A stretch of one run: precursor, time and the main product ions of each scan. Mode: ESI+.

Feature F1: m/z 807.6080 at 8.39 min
```
59.0614 <6>
184.0741 <114>
185.0768 <21>
186.0778 <19>
264.2648 <38>
276.2704 <6>
416.3153 <7>
602.6288 <30>
614.6132 <20>
614.6442 <27>
616.6377 <15>
627.6094 <12>
632.6375 <33>
632.6619 <6>
743.6627 <13>
764.5350 <15>
764.5616 <17>
789.6346 <14>
789.7100 <14>
794.6378 <10>
794.6872 <104>
807.5978 <999>
```

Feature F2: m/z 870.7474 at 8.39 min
```
59.0633 <39>
184.0732 <40>
264.2689 <35>
614.6228 <41>
632.6337 <161>
650.6428 <29>
794.6866 <380>
812.6979 <127>
867.9692 <18>
870.7437 <999>
```

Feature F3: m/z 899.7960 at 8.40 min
```
88.1125 <27>
264.2681 <28>
614.6180 <33>
632.6338 <140>
650.6477 <27>
794.6876 <432>
812.6982 <242>
841.7166 <61>
899.7972 <999>
```

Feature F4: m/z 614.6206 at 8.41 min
```
264.2686 <641>
313.2731 <313>
327.2889 <28>
341.3044 <288>
579.5339 <720>
597.5507 <42>
614.6185 <999>
```

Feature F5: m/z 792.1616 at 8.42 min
```
124.9969 <74>
125.0087 <123>
184.0732 <999>
185.0742 <366>
186.0764 <30>
264.2624 <107>
493.3575 <147>
493.4045 <49>
594.5991 <376>
606.5267 <163>
606.5523 <190>
606.5831 <217>
607.5399 <326>
612.6127 <218>
651.5295 <225>
```

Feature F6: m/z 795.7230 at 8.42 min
```
252.2671 <93>
253.2724 <43>
264.2687 <999>
265.2723 <645>
282.2781 <91>
283.2814 <54>
368.3881 <40>
603.6248 <114>
614.6209 <167>
615.6267 <943>
616.6398 <40>
617.6425 <237>
632.6332 <74>
633.6362 <470>
793.1469 <101>
```

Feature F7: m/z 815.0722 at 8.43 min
```
184.0731 <440>
264.2690 <138>
265.2721 <131>
266.2747 <44>
615.6262 <36>
616.6300 <120>
632.6297 <63>
633.6364 <123>
634.6415 <455>
652.6568 <150>
796.6920 <999>
797.6910 <60>
```

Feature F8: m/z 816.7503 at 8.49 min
```
124.9998 <69>
184.0726 <999>
185.0751 <398>
635.6520 <33>
636.6545 <98>
653.6606 <61>
654.6656 <178>
798.6920 <239>
814.0960 <131>
```

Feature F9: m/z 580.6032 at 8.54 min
```
240.2666 <11>
268.2993 <230>
286.3075 <40>
301.1530 <8>
302.1440 <16>
302.1543 <7>
312.3242 <59>
562.5919 <201>
580.5978 <999>
```

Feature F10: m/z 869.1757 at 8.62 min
```
146.9813 <43>
184.0728 <980>
185.0759 <34>
663.6146 <133>
683.5894 <85>
684.5870 <98>
685.5992 <234>
709.6099 <62>
807.5712 <49>
808.5930 <124>
809.5965 <340>
810.5811 <40>
833.6130 <97>
834.6006 <71>
844.6785 <804>
845.6786 <657>
850.7166 <53>
866.6564 <999>
867.6648 <765>
869.1746 <613>
```

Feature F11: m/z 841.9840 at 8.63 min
```
184.0730 <999>
660.6605 <69>
661.6620 <421>
678.6745 <78>
679.6798 <593>
782.6217 <70>
815.7039 <30>
823.7097 <96>
837.7012 <60>
838.6883 <71>
839.6999 <87>
```

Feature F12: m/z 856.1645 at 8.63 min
```
184.0741 <294>
658.6481 <104>
676.6484 <136>
684.6019 <34>
714.6480 <266>
715.6485 <48>
807.5970 <81>
808.5681 <30>
808.5967 <40>
838.7076 <325>
844.6742 <999>
845.6851 <905>
856.1711 <414>
```

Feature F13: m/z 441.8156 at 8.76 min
```
293.1766 <211>
321.2106 <999>
367.3648 <34>
379.2868 <172>
407.3199 <42>
424.4077 <34>
424.4343 <43>
441.8181 <557>
```

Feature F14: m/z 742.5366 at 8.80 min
```
287.2366 <51>
341.3052 <119>
421.2672 <56>
601.5184 <127>
627.5316 <999>
725.5031 <277>
742.5430 <982>
```

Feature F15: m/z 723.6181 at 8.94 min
```
59.0620 <106>
409.3150 <21>
425.3801 <16>
495.2681 <89>
551.3077 <49>
551.3549 <10>
604.5212 <13>
607.3722 <64>
607.3907 <97>
608.5651 <52>
625.4955 <22>
632.6210 <33>
663.4224 <153>
663.4532 <253>
663.4825 <37>
663.5174 <13>
687.6924 <14>
704.6849 <28>
705.6761 <107>
705.6979 <140>
705.7343 <14>
706.4544 <14>
706.5025 <174>
706.5594 <14>
721.1720 <14>
723.6182 <999>
```

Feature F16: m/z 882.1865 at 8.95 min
```
146.9809 <73>
184.0735 <87>
676.6240 <233>
677.6516 <44>
697.6168 <89>
698.6133 <674>
699.5875 <45>
699.6230 <37>
740.6633 <330>
741.6770 <82>
822.6033 <999>
823.6086 <218>
845.6943 <48>
858.6876 <151>
864.6945 <41>
870.6924 <145>
870.7417 <48>
871.6859 <147>
871.7231 <69>
878.8553 <38>
880.6821 <68>
882.1973 <68>
```

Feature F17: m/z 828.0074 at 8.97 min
```
184.0738 <694>
264.2633 <49>
264.2741 <40>
265.2734 <52>
549.4958 <30>
571.4797 <115>
573.4833 <42>
599.4958 <79>
629.5997 <126>
629.6334 <52>
630.6201 <81>
646.6663 <49>
647.6188 <109>
647.6509 <196>
647.6962 <37>
648.6240 <49>
665.6509 <41>
666.6964 <33>
686.6146 <67>
687.6418 <91>
792.5887 <36>
792.6623 <54>
792.6815 <41>
809.7018 <999>
810.6639 <81>
810.6855 <78>
```

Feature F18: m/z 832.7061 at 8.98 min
```
184.0733 <46>
689.6437 <118>
690.6484 <219>
691.6501 <999>
```

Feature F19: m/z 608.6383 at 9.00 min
```
240.2730 <13>
268.2988 <144>
286.3064 <30>
340.3578 <56>
590.6230 <246>
591.5879 <8>
608.6295 <999>
```

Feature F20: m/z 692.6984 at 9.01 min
```
59.0617 <47>
301.1368 <37>
414.2682 <60>
577.5112 <999>
692.6936 <580>
```

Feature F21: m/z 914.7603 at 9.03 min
```
575.5143 <42>
597.4885 <90>
599.4994 <178>
599.5276 <31>
601.5173 <35>
689.6729 <45>
690.6461 <192>
717.6683 <45>
855.6236 <48>
856.6838 <92>
856.7255 <39>
861.7241 <50>
879.7404 <990>
884.7194 <36>
914.7679 <999>
```

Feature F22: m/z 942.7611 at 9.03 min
```
184.0728 <61>
859.7006 <170>
872.7091 <30>
884.7090 <999>
942.7676 <362>
```

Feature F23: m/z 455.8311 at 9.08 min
```
321.2104 <999>
407.3147 <96>
407.3343 <69>
455.8321 <430>
```

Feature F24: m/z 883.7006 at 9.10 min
```
184.0725 <88>
711.6254 <55>
835.6170 <110>
872.7095 <999>
873.7149 <52>
883.6985 <283>
```

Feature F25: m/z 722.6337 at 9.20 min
```
263.2362 <13>
421.3301 <229>
423.3465 <157>
425.3618 <177>
603.5335 <375>
607.5568 <30>
722.6275 <999>
```

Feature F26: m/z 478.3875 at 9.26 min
```
88.1130 <999>
306.2353 <48>
448.3550 <36>
478.3821 <886>
```

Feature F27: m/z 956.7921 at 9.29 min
```
184.0720 <64>
872.7047 <43>
873.7108 <281>
898.7227 <999>
```

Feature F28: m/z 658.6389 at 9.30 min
```
360.3534 <138>
640.6295 <999>
658.6451 <133>
```

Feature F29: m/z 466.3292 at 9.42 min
```
294.3154 <406>
312.3237 <193>
378.3636 <26>
392.2951 <51>
448.3195 <108>
449.4519 <23>
466.3282 <999>
```

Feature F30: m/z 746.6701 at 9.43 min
```
184.0725 <440>
269.2285 <55>
287.2369 <60>
361.2703 <80>
425.3964 <607>
605.5497 <999>
711.6340 <173>
729.6348 <266>
729.6678 <45>
```

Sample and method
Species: Mus musculus
Sample: strain: C57BL/6; material: sciatic nerve; time: 24 weeks of age; treatment: high-fat diet plus streptozotocin
Project: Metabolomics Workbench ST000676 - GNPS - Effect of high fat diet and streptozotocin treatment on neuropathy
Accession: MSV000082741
